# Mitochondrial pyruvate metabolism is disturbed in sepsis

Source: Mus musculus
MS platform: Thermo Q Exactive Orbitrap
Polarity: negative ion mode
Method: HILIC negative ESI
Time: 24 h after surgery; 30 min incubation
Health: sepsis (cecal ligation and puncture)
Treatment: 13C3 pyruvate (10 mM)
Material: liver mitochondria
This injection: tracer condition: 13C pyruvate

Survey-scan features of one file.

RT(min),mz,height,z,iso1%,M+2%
16.65,195.033,3.2e6,-,-,-
16.65,197.039,2.8e6,-,-,-
16.65,224.129,2.8e6,-,-,-
16.65,111.009,2.3e6,-,-,-
16.65,156.075,1.6e6,1,7,-
16.65,112.012,5.4e5,-,-,-
16.65,113.015,5.4e5,-,-,-
16.68,155.071,1.5e7,-,-,-
16.72,147.030,1.3e6,-,-,-
16.75,130.944,1.1e7,-,-,-
16.75,125.024,9.5e5,-,-,-
16.75,160.033,7.3e5,-,-,-
16.75,241.105,5.6e5,-,-,-
16.87,130.944,1.1e7,-,-,-
16.87,258.134,1.8e6,1,14,-
16.87,147.030,1.3e6,-,-,-
16.90,97.029,1.3e6,-,-,-
16.91,130.944,1.1e7,-,-,-
16.94,147.030,1.1e6,-,-,-
16.96,130.944,1.1e7,-,-,-
17.04,129.056,9.0e6,-,-,-
17.05,130.944,1.2e7,-,-,-
17.06,129.056,1.1e7,-,-,-
17.09,172.991,8.6e5,-,-,-
17.15,129.056,1.1e7,-,-,-
17.15,284.113,7.2e5,-,-,-
17.18,191.020,6.0e6,-,-,-
17.18,305.043,1.1e6,-,-,-
17.21,226.069,6.2e5,-,-,-
17.26,144.067,5.7e6,-,-,-
17.26,147.030,1.1e6,-,-,-
17.29,130.944,1.2e7,-,-,-
17.32,193.026,8.2e5,-,-,-
17.34,129.056,9.6e6,-,-,-
17.34,147.030,1.2e6,-,-,-
17.38,129.056,9.9e6,-,-,-
17.43,130.944,1.2e7,-,-,-
17.43,145.087,8.2e6,-,-,-
17.43,170.082,7.4e6,-,-,-
17.43,286.128,1.3e6,-,-,-
17.43,147.030,1.2e6,-,-,-
17.47,129.056,1.2e7,-,-,-
17.51,141.017,1.1e7,-,-,-
17.51,147.030,1.1e6,-,-,-
17.52,130.944,1.2e7,-,-,-
17.52,170.082,7.2e6,1,9,-
17.53,145.087,9.4e6,1,8,-
17.53,165.019,1.4e6,1,9,-
17.54,141.017,1.2e7,-,-,-
17.55,282.097,6.9e5,-,-,-
17.65,116.929,1.4e7,-,-,-
17.66,141.017,1.3e7,-,-,-
17.66,130.944,1.2e7,-,-,-
17.67,129.056,1.4e7,-,-,-
17.67,147.030,1.1e6,-,-,-
17.71,175.097,5.7e6,1,9,-
17.71,143.108,3.2e6,1,9,-
17.71,167.035,1.0e6,-,-,-
17.72,129.056,1.4e7,-,-,-
17.72,187.097,3.9e6,1,10,-
17.72,147.030,1.2e6,-,-,-
17.75,352.156,1.9e6,-,-,-
17.76,274.165,1.1e6,-,-,-
17.77,130.059,9.6e5,-,-,-
17.77,236.092,5.1e5,-,-,-
17.78,103.040,4.9e6,-,-,-
17.78,159.066,1.4e6,-,-,-
17.78,147.030,1.1e6,-,-,-
17.82,286.165,2.1e6,1,16,-
17.85,141.017,1.4e7,-,-,-
17.85,147.030,1.1e6,-,-,-
17.86,182.118,1.3e6,-,-,-
17.87,129.056,1.2e7,-,-,-
17.87,130.944,1.1e7,-,-,-
17.89,143.108,3.0e6,-,-,-
17.90,170.082,3.7e6,-,-,-
17.90,157.051,1.5e6,1,8,-
17.90,147.030,1.1e6,-,-,-
17.93,129.056,1.1e7,-,-,-
17.94,116.929,1.5e7,-,-,-
17.94,128.108,7.0e5,-,-,-
17.99,205.035,5.5e5,-,-,-
18.02,141.017,1.4e7,-,-,-
18.04,130.944,1.1e7,-,-,-
18.06,147.030,1.0e6,-,-,-
18.11,116.928,1.5e7,-,-,-
18.13,130.944,1.1e7,-,-,-
18.18,243.171,3.1e6,1,12,-
18.21,157.087,5.3e6,-,-,-
18.21,147.030,1.1e6,-,-,-
18.29,147.030,1.1e6,-,-,-
18.31,116.928,1.5e7,-,-,-
18.31,130.944,1.1e7,-,-,-
18.34,137.024,1.2e6,-,-,-
18.37,195.150,5.6e5,-,-,-
18.46,116.928,1.5e7,-,-,-
18.46,143.071,2.5e6,-,-,-
18.51,147.030,1.2e6,-,-,-
18.55,228.087,5.3e5,-,-,-
18.57,130.944,1.2e7,-,-,-
